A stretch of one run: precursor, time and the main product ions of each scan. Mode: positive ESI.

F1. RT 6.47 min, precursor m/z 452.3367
│ Mass │ Intensity │
│ 100.1109 │ 281 │
│ 112.0859 │ 187 │
│ 114.0907 │ 339 │
│ 128.1055 │ 66 │
│ 142.0857 │ 835 │
│ 143.0886 │ 66 │
│ 156.1016 │ 98 │
│ 185.1646 │ 243 │
│ 196.1331 │ 148 │
│ 210.1491 │ 74 │
│ 213.1597 │ 334 │
│ 214.1621 │ 56 │
│ 220.1679 │ 92 │
│ 225.1705 │ 205 │
│ 227.1756 │ 266 │
│ 255.1706 │ 185 │
│ 269.1870 │ 79 │
│ 276.7092 │ 154 │
│ 277.2127 │ 50 │
│ 283.7173 │ 202 │
│ 284.2190 │ 64 │
│ 326.2437 │ 999 │
│ 327.2465 │ 174 │
│ 340.2595 │ 901 │
│ 340.7615 │ 143 │
│ 341.2618 │ 126 │
│ 348.7776 │ 53 │
│ 354.2754 │ 161 │
│ 396.8018 │ 254 │
│ 397.3024 │ 138 │
│ 439.3275 │ 118 │

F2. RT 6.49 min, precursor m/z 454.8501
│ Mass │ Intensity │
│ 100.1108 │ 234 │
│ 112.0861 │ 155 │
│ 114.0905 │ 384 │
│ 142.0857 │ 819 │
│ 143.0892 │ 74 │
│ 156.1016 │ 86 │
│ 185.1648 │ 234 │
│ 196.1330 │ 107 │
│ 210.1480 │ 62 │
│ 213.1596 │ 386 │
│ 214.1628 │ 54 │
│ 220.1677 │ 116 │
│ 225.1709 │ 152 │
│ 227.1751 │ 229 │
│ 255.1704 │ 202 │
│ 269.1863 │ 64 │
│ 276.7098 │ 140 │
│ 277.2104 │ 41 │
│ 283.7179 │ 155 │
│ 284.2185 │ 58 │
│ 326.2438 │ 999 │
│ 327.2466 │ 209 │
│ 333.2526 │ 55 │
│ 340.2596 │ 701 │
│ 340.7608 │ 90 │
│ 341.2627 │ 104 │
│ 348.7790 │ 55 │
│ 354.2758 │ 119 │
│ 357.2978 │ 48 │
│ 396.8019 │ 225 │
│ 397.3040 │ 102 │
│ 439.3273 │ 124 │
│ 453.3434 │ 141 │
│ 454.8530 │ 47 │

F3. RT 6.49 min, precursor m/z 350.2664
│ Mass │ Intensity │
│ 95.0843 │ 95 │
│ 115.0863 │ 102 │
│ 116.0720 │ 73 │
│ 123.1162 │ 78 │
│ 129.1011 │ 611 │
│ 130.0875 │ 61 │
│ 133.1000 │ 64 │
│ 144.0424 │ 52 │
│ 144.0793 │ 73 │
│ 147.1146 │ 65 │
│ 160.0212 │ 73 │
│ 162.0374 │ 61 │
│ 212.1740 │ 55 │
│ 243.1836 │ 67 │
│ 257.1976 │ 159 │
│ 275.0840 │ 74 │
│ 275.2059 │ 58 │
│ 289.9308 │ 56 │
│ 294.8924 │ 73 │
│ 305.0601 │ 57 │
│ 319.0748 │ 139 │
│ 336.1210 │ 51 │
│ 339.2228 │ 62 │
│ 341.2594 │ 82 │
│ 344.9242 │ 118 │
│ 345.2290 │ 56 │
│ 345.2565 │ 70 │
│ 346.2585 │ 97 │
│ 346.9244 │ 85 │
│ 347.0692 │ 999 │
│ 348.0727 │ 168 │
│ 348.2643 │ 66 │

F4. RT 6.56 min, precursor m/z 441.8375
│ Mass │ Intensity │
│ 129.1017 │ 205 │
│ 130.0859 │ 36 │
│ 142.0862 │ 34 │
│ 147.1122 │ 55 │
│ 173.1278 │ 76 │
│ 185.1645 │ 73 │
│ 201.1234 │ 57 │
│ 213.1594 │ 141 │
│ 235.1811 │ 98 │
│ 245.1855 │ 87 │
│ 257.1974 │ 73 │
│ 275.2085 │ 47 │
│ 276.7099 │ 43 │
│ 322.7456 │ 31 │
│ 324.2886 │ 55 │
│ 326.2434 │ 650 │
│ 333.2522 │ 42 │
│ 340.2586 │ 62 │
│ 396.8012 │ 47 │
│ 403.3037 │ 40 │
│ 432.8353 │ 117 │
│ 433.3370 │ 80 │
│ 433.8384 │ 31 │
│ 441.8415 │ 999 │

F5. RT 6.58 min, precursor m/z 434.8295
│ Mass │ Intensity │
│ 101.1064 │ 50 │
│ 115.0862 │ 23 │
│ 129.1016 │ 561 │
│ 130.0859 │ 74 │
│ 130.1050 │ 36 │
│ 147.1123 │ 136 │
│ 240.1696 │ 23 │
│ 243.1814 │ 146 │
│ 257.1971 │ 127 │
│ 258.1998 │ 34 │
│ 275.2078 │ 264 │
│ 276.2106 │ 41 │
│ 312.2892 │ 72 │
│ 315.7374 │ 25 │
│ 322.7441 │ 32 │
│ 324.2889 │ 64 │
│ 385.2927 │ 37 │
│ 389.2859 │ 27 │
│ 403.3026 │ 53 │
│ 418.3236 │ 24 │
│ 425.8279 │ 154 │
│ 426.3274 │ 84 │
│ 426.8351 │ 146 │
│ 427.3364 │ 110 │
│ 427.8384 │ 40 │
│ 434.8337 │ 999 │

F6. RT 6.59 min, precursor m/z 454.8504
│ Mass │ Intensity │
│ 100.1108 │ 256 │
│ 112.0859 │ 151 │
│ 114.0905 │ 375 │
│ 129.1005 │ 61 │
│ 142.0857 │ 710 │
│ 143.0903 │ 59 │
│ 156.1023 │ 88 │
│ 185.1647 │ 298 │
│ 196.1328 │ 83 │
│ 199.1808 │ 49 │
│ 210.1486 │ 42 │
│ 213.1600 │ 384 │
│ 214.1639 │ 42 │
│ 220.1678 │ 96 │
│ 225.1710 │ 57 │
│ 227.1752 │ 168 │
│ 239.1866 │ 48 │
│ 255.1701 │ 150 │
│ 276.7097 │ 80 │
│ 283.7174 │ 66 │
│ 312.2296 │ 83 │
│ 326.2437 │ 999 │
│ 327.2473 │ 191 │
│ 333.2516 │ 89 │
│ 340.2594 │ 487 │
│ 340.7623 │ 44 │
│ 341.2634 │ 68 │
│ 348.7793 │ 64 │
│ 354.2744 │ 91 │
│ 357.2979 │ 44 │
│ 396.8023 │ 126 │
│ 397.3032 │ 66 │
│ 435.8423 │ 116 │
│ 439.3285 │ 85 │
│ 453.3426 │ 93 │
│ 454.8540 │ 52 │

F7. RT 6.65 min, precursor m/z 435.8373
│ Mass │ Intensity │
│ 101.1063 │ 16 │
│ 116.0697 │ 8 │
│ 129.1015 │ 189 │
│ 130.0852 │ 30 │
│ 130.1042 │ 15 │
│ 147.1122 │ 51 │
│ 222.1600 │ 8 │
│ 240.1702 │ 12 │
│ 243.1819 │ 17 │
│ 257.1973 │ 65 │
│ 258.1959 │ 11 │
│ 266.2029 │ 19 │
│ 275.2078 │ 63 │
│ 294.2788 │ 9 │
│ 312.2893 │ 47 │
│ 313.2927 │ 13 │
│ 322.7451 │ 32 │
│ 323.2457 │ 15 │
│ 340.2836 │ 11 │
│ 385.2913 │ 27 │
│ 403.3027 │ 38 │
│ 417.8314 │ 20 │
│ 418.3287 │ 9 │
│ 426.8358 │ 155 │
│ 427.3365 │ 74 │
│ 427.8367 │ 28 │
│ 428.3344 │ 8 │
│ 428.8331 │ 10 │
│ 435.8410 │ 999 │

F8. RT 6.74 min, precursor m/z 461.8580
│ Mass │ Intensity │
│ 100.1112 │ 410 │
│ 112.0864 │ 72 │
│ 114.0905 │ 370 │
│ 116.0695 │ 44 │
│ 128.1063 │ 78 │
│ 129.1019 │ 70 │
│ 142.0857 │ 861 │
│ 143.0900 │ 47 │
│ 156.1014 │ 204 │
│ 185.1653 │ 275 │
│ 196.1329 │ 58 │
│ 199.1820 │ 45 │
│ 210.1485 │ 69 │
│ 213.1592 │ 415 │
│ 214.1633 │ 41 │
│ 227.1755 │ 280 │
│ 239.1876 │ 53 │
│ 255.1704 │ 154 │
│ 269.1864 │ 115 │
│ 276.7085 │ 48 │
│ 283.7171 │ 139 │
│ 326.2437 │ 999 │
│ 327.2476 │ 159 │
│ 340.2596 │ 656 │
│ 340.7611 │ 56 │
│ 341.2628 │ 110 │
│ 347.2665 │ 58 │
│ 354.2755 │ 133 │
│ 355.7871 │ 91 │
│ 370.2897 │ 58 │
│ 371.3132 │ 46 │
│ 403.8096 │ 128 │
│ 404.3102 │ 61 │
│ 439.3279 │ 71 │
│ 453.3437 │ 89 │
│ 461.8628 │ 84 │

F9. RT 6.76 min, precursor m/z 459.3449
│ Mass │ Intensity │
│ 100.1108 │ 407 │
│ 112.0858 │ 87 │
│ 114.0906 │ 392 │
│ 128.1063 │ 120 │
│ 129.1020 │ 121 │
│ 142.0855 │ 787 │
│ 156.1005 │ 168 │
│ 185.1644 │ 231 │
│ 196.1350 │ 95 │
│ 199.1809 │ 73 │
│ 210.1481 │ 95 │
│ 213.1602 │ 294 │
│ 214.1618 │ 44 │
│ 225.1713 │ 45 │
│ 227.1764 │ 249 │
│ 228.1793 │ 40 │
│ 239.1861 │ 121 │
│ 255.1712 │ 142 │
│ 269.1862 │ 82 │
│ 276.7101 │ 54 │
│ 283.7177 │ 125 │
│ 326.2440 │ 999 │
│ 327.2465 │ 165 │
│ 340.2592 │ 732 │
│ 340.7632 │ 57 │
│ 341.2622 │ 129 │
│ 347.2674 │ 47 │
│ 354.2746 │ 193 │
│ 355.2776 │ 62 │
│ 355.7854 │ 121 │
│ 371.3118 │ 50 │
│ 385.1520 │ 43 │
│ 403.8107 │ 120 │
│ 404.3098 │ 77 │
│ 439.3247 │ 67 │
│ 453.3410 │ 71 │

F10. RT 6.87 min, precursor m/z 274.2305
│ Mass │ Intensity │
│ 111.9846 │ 97 │
│ 129.1018 │ 101 │
│ 129.9952 │ 152 │
│ 144.0439 │ 999 │
│ 145.0472 │ 97 │
│ 255.0230 │ 43 │

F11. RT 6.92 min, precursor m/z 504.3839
│ Mass │ Intensity │
│ 100.1109 │ 68 │
│ 112.0862 │ 45 │
│ 114.0906 │ 140 │
│ 116.0695 │ 46 │
│ 142.0851 │ 385 │
│ 156.1016 │ 40 │
│ 185.1644 │ 131 │
│ 196.1330 │ 91 │
│ 199.1800 │ 58 │
│ 213.1600 │ 216 │
│ 225.1703 │ 149 │
│ 227.1756 │ 122 │
│ 276.7097 │ 51 │
│ 326.2435 │ 999 │
│ 327.2461 │ 161 │
│ 340.2594 │ 233 │
│ 389.7954 │ 175 │
│ 390.2973 │ 51 │
│ 439.3290 │ 157 │
│ 440.3299 │ 43 │
│ 446.3358 │ 105 │
│ 446.8356 │ 55 │
│ 453.3434 │ 232 │

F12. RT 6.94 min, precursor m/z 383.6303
│ Mass │ Intensity │
│ 95.0848 │ 139 │
│ 101.0029 │ 153 │
│ 115.0856 │ 219 │
│ 129.1016 │ 999 │
│ 130.0863 │ 129 │
│ 147.1131 │ 245 │
│ 214.9893 │ 242 │
│ 220.0869 │ 288 │
│ 220.1689 │ 526 │
│ 235.1132 │ 169 │
│ 240.1707 │ 126 │
│ 243.1813 │ 172 │
│ 257.1970 │ 300 │
│ 275.2060 │ 163 │
│ 276.7089 │ 579 │
│ 277.2100 │ 202 │
│ 294.8902 │ 169 │
│ 303.0995 │ 510 │
│ 308.9759 │ 433 │
│ 326.2419 │ 179 │
│ 373.9639 │ 176 │
│ 377.2827 │ 162 │
│ 378.2892 │ 154 │
│ 379.2907 │ 148 │
│ 379.9645 │ 390 │
│ 380.2967 │ 160 │

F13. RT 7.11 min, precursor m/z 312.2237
│ Mass │ Intensity │
│ 95.0843 │ 255 │
│ 96.0802 │ 129 │
│ 98.0600 │ 62 │
│ 100.1087 │ 59 │
│ 103.0539 │ 58 │
│ 107.0848 │ 113 │
│ 109.1003 │ 94 │
│ 110.0590 │ 94 │
│ 111.0908 │ 97 │
│ 114.0901 │ 77 │
│ 115.0863 │ 122 │
│ 118.0630 │ 73 │
│ 122.0961 │ 77 │
│ 126.0915 │ 58 │
│ 127.0866 │ 114 │
│ 129.1016 │ 999 │
│ 130.0647 │ 179 │
│ 130.0859 │ 61 │
│ 130.1055 │ 143 │
│ 136.9743 │ 152 │
│ 141.0171 │ 62 │
│ 144.0447 │ 96 │
│ 147.1124 │ 64 │
│ 157.0766 │ 62 │
│ 158.0596 │ 68 │
│ 159.0689 │ 86 │
│ 171.1504 │ 64 │
│ 195.1491 │ 84 │
│ 205.1325 │ 102 │
│ 209.1273 │ 75 │
│ 212.1761 │ 82 │
│ 220.1128 │ 60 │
│ 222.1627 │ 74 │
│ 240.1716 │ 58 │
│ 243.1799 │ 61 │
│ 250.1452 │ 91 │

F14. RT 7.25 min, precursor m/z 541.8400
│ Mass │ Intensity │
│ 116.0692 │ 86 │
│ 142.0858 │ 46 │
│ 187.1081 │ 120 │
│ 199.1442 │ 73 │
│ 213.1592 │ 71 │
│ 269.1844 │ 52 │
│ 312.2285 │ 999 │
│ 312.2997 │ 49 │
│ 313.1777 │ 44 │
│ 313.2341 │ 46 │
│ 326.2452 │ 65 │
│ 329.1841 │ 97 │
│ 425.3130 │ 299 │
│ 541.8430 │ 127 │

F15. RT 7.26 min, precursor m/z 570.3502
│ Mass │ Intensity │
│ 116.0705 │ 517 │
│ 129.1002 │ 591 │
│ 157.0961 │ 486 │
│ 187.1080 │ 812 │
│ 188.1115 │ 273 │
│ 213.1243 │ 168 │
│ 213.1625 │ 180 │
│ 267.1347 │ 172 │
│ 270.1810 │ 999 │
│ 312.1896 │ 213 │
│ 321.8781 │ 191 │
│ 326.2420 │ 314 │
│ 328.2171 │ 198 │
│ 329.1819 │ 793 │
│ 330.1895 │ 198 │
│ 383.6539 │ 202 │
│ 399.2615 │ 191 │
│ 433.8218 │ 180 │
│ 435.2976 │ 165 │
│ 436.3182 │ 157 │
│ 449.9633 │ 165 │
│ 461.9466 │ 157 │
│ 477.3019 │ 161 │
│ 482.2989 │ 172 │
│ 486.6873 │ 176 │
│ 491.3046 │ 161 │
│ 535.9889 │ 191 │
│ 541.6374 │ 206 │
│ 561.8555 │ 172 │
│ 561.9399 │ 427 │
│ 567.3430 │ 168 │
│ 567.9413 │ 573 │
│ 568.3750 │ 206 │
│ 568.4117 │ 277 │
│ 568.4395 │ 408 │
│ 570.3579 │ 748 │

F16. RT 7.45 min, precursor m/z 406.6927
│ Mass │ Intensity │
│ 100.0390 │ 49 │
│ 116.0707 │ 54 │
│ 129.1019 │ 61 │
│ 130.0643 │ 999 │
│ 131.0675 │ 141 │
│ 155.0117 │ 176 │
│ 159.0919 │ 54 │
│ 170.0616 │ 81 │
│ 181.0272 │ 56 │
│ 205.0984 │ 58 │
│ 224.0344 │ 55 │
│ 250.0508 │ 49 │
│ 252.0304 │ 56 │
│ 274.1192 │ 61 │
│ 282.0539 │ 52 │
│ 283.1244 │ 89 │
│ 284.1169 │ 158 │
│ 293.1221 │ 103 │
│ 296.0712 │ 59 │
│ 305.1372 │ 49 │
│ 323.1030 │ 105 │
│ 327.1538 │ 283 │
│ 327.6516 │ 117 │
│ 328.1429 │ 98 │
│ 341.1497 │ 96 │
│ 350.1562 │ 556 │
│ 350.6581 │ 242 │
│ 353.1210 │ 49 │
│ 375.6801 │ 68 │
│ 380.1061 │ 68 │
│ 381.0868 │ 72 │
│ 384.6821 │ 178 │
│ 385.1862 │ 91 │
│ 397.6919 │ 152 │
│ 398.1939 │ 66 │
│ 406.6978 │ 733 │

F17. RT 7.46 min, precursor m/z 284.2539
│ Mass │ Intensity │
│ 95.0842 │ 95 │
│ 105.0684 │ 104 │
│ 112.0380 │ 41 │
│ 114.0905 │ 352 │
│ 115.0533 │ 70 │
│ 120.0805 │ 72 │
│ 129.1013 │ 177 │
│ 190.0780 │ 85 │
│ 191.0854 │ 531 │
│ 192.0925 │ 999 │
│ 193.0968 │ 149 │
│ 202.0773 │ 163 │
│ 203.0856 │ 210 │
│ 204.0931 │ 129 │
│ 205.1010 │ 129 │
│ 219.0805 │ 77 │
│ 220.0881 │ 728 │
│ 221.0909 │ 262 │

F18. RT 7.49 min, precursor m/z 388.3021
│ Mass │ Intensity │
│ 116.0700 │ 239 │
│ 126.0542 │ 60 │
│ 129.1011 │ 114 │
│ 130.0643 │ 902 │
│ 131.0675 │ 103 │
│ 132.0799 │ 127 │
│ 132.1011 │ 293 │
│ 144.0650 │ 206 │
│ 159.0916 │ 999 │
│ 160.0947 │ 104 │
│ 170.0591 │ 47 │
│ 170.0963 │ 40 │
│ 173.1281 │ 100 │
│ 183.0923 │ 43 │
│ 184.1122 │ 51 │
│ 187.0860 │ 81 │
│ 201.1219 │ 44 │
│ 215.1183 │ 61 │
│ 225.1008 │ 42 │
│ 243.1125 │ 50 │
│ 245.1865 │ 82 │
│ 253.0968 │ 264 │
│ 260.1396 │ 63 │
│ 270.1238 │ 223 │
│ 288.1332 │ 88 │
│ 296.1236 │ 82 │
│ 312.1358 │ 83 │
│ 330.1467 │ 41 │
│ 369.1912 │ 64 │

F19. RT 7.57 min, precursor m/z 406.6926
│ Mass │ Intensity │
│ 95.0846 │ 75 │
│ 114.0901 │ 84 │
│ 129.1012 │ 360 │
│ 130.0621 │ 120 │
│ 142.0862 │ 126 │
│ 144.0448 │ 115 │
│ 147.1120 │ 95 │
│ 150.1288 │ 201 │
│ 196.1333 │ 181 │
│ 212.9929 │ 79 │
│ 220.1691 │ 140 │
│ 221.1710 │ 100 │
│ 245.1591 │ 82 │
│ 246.9340 │ 87 │
│ 251.1743 │ 82 │
│ 276.7118 │ 184 │
│ 277.2118 │ 225 │
│ 277.7112 │ 122 │
│ 325.0468 │ 118 │
│ 326.2437 │ 86 │
│ 327.2464 │ 140 │
│ 327.6552 │ 97 │
│ 328.1369 │ 117 │
│ 333.2566 │ 75 │
│ 333.7510 │ 143 │
│ 334.2575 │ 71 │
│ 334.7529 │ 105 │
│ 350.1556 │ 372 │
│ 350.6569 │ 75 │
│ 355.2720 │ 83 │
│ 383.9670 │ 96 │
│ 384.6905 │ 101 │
│ 402.3294 │ 73 │
│ 403.8199 │ 83 │
│ 404.7542 │ 71 │
│ 406.6973 │ 999 │

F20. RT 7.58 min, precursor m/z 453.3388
│ Mass │ Intensity │
│ 100.1108 │ 999 │
│ 101.1139 │ 62 │
│ 114.0902 │ 100 │
│ 129.1017 │ 117 │
│ 142.0857 │ 50 │
│ 147.1122 │ 65 │
│ 185.1641 │ 133 │
│ 196.1327 │ 477 │
│ 199.1801 │ 161 │
│ 210.1485 │ 522 │
│ 211.1521 │ 57 │
│ 213.1593 │ 145 │
│ 227.1751 │ 189 │
│ 340.2582 │ 542 │
│ 341.2623 │ 139 │
│ 453.3426 │ 256 │

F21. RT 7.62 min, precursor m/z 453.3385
│ Mass │ Intensity │
│ 100.1109 │ 999 │
│ 101.1143 │ 70 │
│ 129.1017 │ 82 │
│ 185.1646 │ 97 │
│ 196.1332 │ 166 │
│ 199.1800 │ 51 │
│ 210.1486 │ 409 │
│ 211.1515 │ 44 │
│ 213.1588 │ 81 │
│ 227.1750 │ 75 │
│ 340.2593 │ 478 │
│ 341.2618 │ 93 │
│ 453.3423 │ 246 │

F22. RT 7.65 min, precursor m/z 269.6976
│ Mass │ Intensity │
│ 95.0845 │ 267 │
│ 97.9676 │ 226 │
│ 105.0678 │ 138 │
│ 109.0985 │ 132 │
│ 115.0857 │ 172 │
│ 129.0125 │ 135 │
│ 129.1018 │ 348 │
│ 130.1049 │ 192 │
│ 136.0586 │ 115 │
│ 141.0112 │ 149 │
│ 147.1107 │ 135 │
│ 149.1086 │ 145 │
│ 150.9979 │ 179 │
│ 159.0194 │ 115 │
│ 160.0285 │ 142 │
│ 161.0377 │ 125 │
│ 166.9986 │ 128 │
│ 179.0045 │ 203 │
│ 182.1196 │ 125 │
│ 185.1653 │ 257 │
│ 185.8974 │ 155 │
│ 186.1686 │ 132 │
│ 191.0777 │ 128 │
│ 191.1147 │ 128 │
│ 193.0996 │ 142 │
│ 194.9892 │ 391 │
│ 199.1643 │ 398 │
│ 213.1596 │ 999 │
│ 220.0817 │ 128 │
│ 223.0868 │ 472 │
│ 224.0933 │ 145 │
│ 228.1353 │ 192 │
│ 231.0627 │ 122 │
│ 240.1715 │ 203 │
│ 241.0967 │ 287 │
│ 257.1961 │ 142 │

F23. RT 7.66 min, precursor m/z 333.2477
│ Mass │ Intensity │
│ 105.0694 │ 149 │
│ 114.0903 │ 86 │
│ 122.0953 │ 43 │
│ 129.1019 │ 241 │
│ 150.1304 │ 60 │
│ 185.1652 │ 357 │
│ 186.1679 │ 62 │
│ 196.1339 │ 51 │
│ 199.1624 │ 557 │
│ 213.1597 │ 999 │
│ 214.1630 │ 105 │
│ 228.2333 │ 55 │
│ 235.1802 │ 147 │
│ 260.1966 │ 60 │
│ 269.7008 │ 150 │
│ 284.2326 │ 125 │
│ 312.2271 │ 390 │
│ 313.2313 │ 124 │
│ 326.2443 │ 392 │
│ 327.2462 │ 124 │

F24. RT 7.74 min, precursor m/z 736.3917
│ Mass │ Intensity │
│ 116.0711 │ 51 │
│ 130.0646 │ 91 │
│ 142.0848 │ 53 │
│ 159.0916 │ 190 │
│ 185.1641 │ 67 │
│ 201.1229 │ 84 │
│ 210.1466 │ 57 │
│ 213.1598 │ 92 │
│ 231.1708 │ 214 │
│ 257.0520 │ 49 │
│ 266.1140 │ 46 │
│ 270.1225 │ 105 │
│ 284.1188 │ 51 │
│ 312.1356 │ 204 │
│ 326.2443 │ 165 │
│ 340.2602 │ 144 │
│ 356.2199 │ 42 │
│ 395.1801 │ 49 │
│ 413.1824 │ 132 │
│ 431.2795 │ 50 │
│ 439.3232 │ 91 │
│ 453.3428 │ 113 │
│ 455.2995 │ 51 │
│ 472.7695 │ 43 │
│ 494.2364 │ 42 │
│ 512.2528 │ 84 │
│ 566.4239 │ 97 │
│ 617.3682 │ 41 │
│ 724.4019 │ 48 │
│ 734.4919 │ 999 │
│ 736.3993 │ 372 │

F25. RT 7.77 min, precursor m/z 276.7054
│ Mass │ Intensity │
│ 129.1013 │ 106 │
│ 191.0863 │ 58 │
│ 192.0936 │ 385 │
│ 197.1288 │ 56 │
│ 202.0781 │ 73 │
│ 203.0854 │ 98 │
│ 205.1010 │ 157 │
│ 220.0882 │ 999 │
│ 235.1119 │ 189 │

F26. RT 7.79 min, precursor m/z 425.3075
│ Mass │ Intensity │
│ 100.1123 │ 48 │
│ 114.0901 │ 208 │
│ 115.0855 │ 66 │
│ 129.1002 │ 119 │
│ 130.0644 │ 112 │
│ 142.0851 │ 136 │
│ 144.0426 │ 61 │
│ 171.1490 │ 885 │
│ 172.1518 │ 48 │
│ 196.1329 │ 999 │
│ 197.1356 │ 98 │
│ 199.1449 │ 288 │
│ 213.1599 │ 101 │
│ 227.1759 │ 97 │
│ 241.1903 │ 41 │
│ 312.2282 │ 796 │
│ 313.2335 │ 263 │
│ 425.3106 │ 349 │

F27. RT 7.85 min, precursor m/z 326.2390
│ Mass │ Intensity │
│ 95.0828 │ 40 │
│ 100.0744 │ 329 │
│ 105.0682 │ 206 │
│ 114.0913 │ 637 │
│ 116.1061 │ 50 │
│ 128.0694 │ 59 │
│ 129.1020 │ 99 │
│ 130.0629 │ 41 │
│ 142.0875 │ 119 │
│ 143.1215 │ 48 │
│ 147.1119 │ 52 │
│ 152.9461 │ 58 │
│ 171.1486 │ 133 │
│ 185.1642 │ 999 │
│ 186.1681 │ 81 │
│ 196.1320 │ 161 │
│ 213.1590 │ 333 │
│ 214.1619 │ 87 │
│ 257.2011 │ 41 │
│ 312.2274 │ 148 │

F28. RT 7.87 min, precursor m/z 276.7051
│ Mass │ Intensity │
│ 114.0900 │ 487 │
│ 129.1021 │ 81 │
│ 142.0856 │ 84 │
│ 150.1291 │ 956 │
│ 164.1284 │ 44 │
│ 182.1174 │ 80 │
│ 185.1648 │ 498 │
│ 186.1661 │ 57 │
│ 190.0769 │ 45 │
│ 191.0865 │ 71 │
│ 192.0945 │ 305 │
│ 196.1328 │ 306 │
│ 197.1301 │ 71 │
│ 203.0849 │ 112 │
│ 204.0947 │ 67 │
│ 205.1009 │ 141 │
│ 213.1596 │ 325 │
│ 214.1635 │ 48 │
│ 219.0793 │ 48 │
│ 220.0883 │ 999 │
│ 220.1678 │ 77 │
│ 231.0788 │ 51 │
│ 235.1106 │ 156 │
│ 274.1829 │ 44 │

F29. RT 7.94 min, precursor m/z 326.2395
│ Mass │ Intensity │
│ 95.0854 │ 118 │
│ 100.0744 │ 469 │
│ 101.0780 │ 46 │
│ 101.1073 │ 55 │
│ 109.1005 │ 45 │
│ 114.0901 │ 606 │
│ 115.0517 │ 63 │
│ 115.0929 │ 73 │
│ 116.0481 │ 53 │
│ 117.0501 │ 47 │
│ 118.9832 │ 56 │
│ 120.0804 │ 47 │
│ 127.1000 │ 62 │
│ 128.0689 │ 108 │
│ 129.1021 │ 180 │
│ 130.9996 │ 63 │
│ 132.9391 │ 53 │
│ 134.9788 │ 66 │
│ 139.0854 │ 99 │
│ 142.0854 │ 58 │
│ 152.9465 │ 154 │
│ 177.1023 │ 65 │
│ 179.1455 │ 69 │
│ 182.1327 │ 55 │
│ 185.1647 │ 999 │
│ 186.1705 │ 56 │
│ 194.9818 │ 53 │
│ 195.1480 │ 50 │
│ 196.1332 │ 55 │
│ 213.1598 │ 367 │
│ 214.1623 │ 81 │
│ 240.1243 │ 56 │
│ 258.1817 │ 53 │
│ 312.2249 │ 62 │
│ 313.1563 │ 52 │
│ 326.2432 │ 98 │

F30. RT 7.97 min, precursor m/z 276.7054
│ Mass │ Intensity │
│ 114.0903 │ 196 │
│ 150.1289 │ 328 │
│ 182.1165 │ 49 │
│ 185.1646 │ 158 │
│ 191.0856 │ 71 │
│ 192.0936 │ 307 │
│ 196.1329 │ 101 │
│ 197.1280 │ 56 │
│ 203.0853 │ 118 │
│ 204.0947 │ 49 │
│ 205.1005 │ 163 │
│ 213.1594 │ 241 │
│ 220.0878 │ 999 │
│ 231.0798 │ 41 │
│ 235.1105 │ 130 │
│ 258.1815 │ 68 │

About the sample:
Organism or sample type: Photorhabdus or Xenorhabdus
Acquired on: impact
Study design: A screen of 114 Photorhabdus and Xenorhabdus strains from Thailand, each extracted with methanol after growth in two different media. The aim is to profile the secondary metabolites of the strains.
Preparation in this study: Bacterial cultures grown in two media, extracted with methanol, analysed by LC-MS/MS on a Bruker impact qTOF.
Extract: methanol
Material: bacterial culture extract
Method: Bruker impact qTOF LC-MS/MS
Title: PhotoXeno Thai screen
Tags: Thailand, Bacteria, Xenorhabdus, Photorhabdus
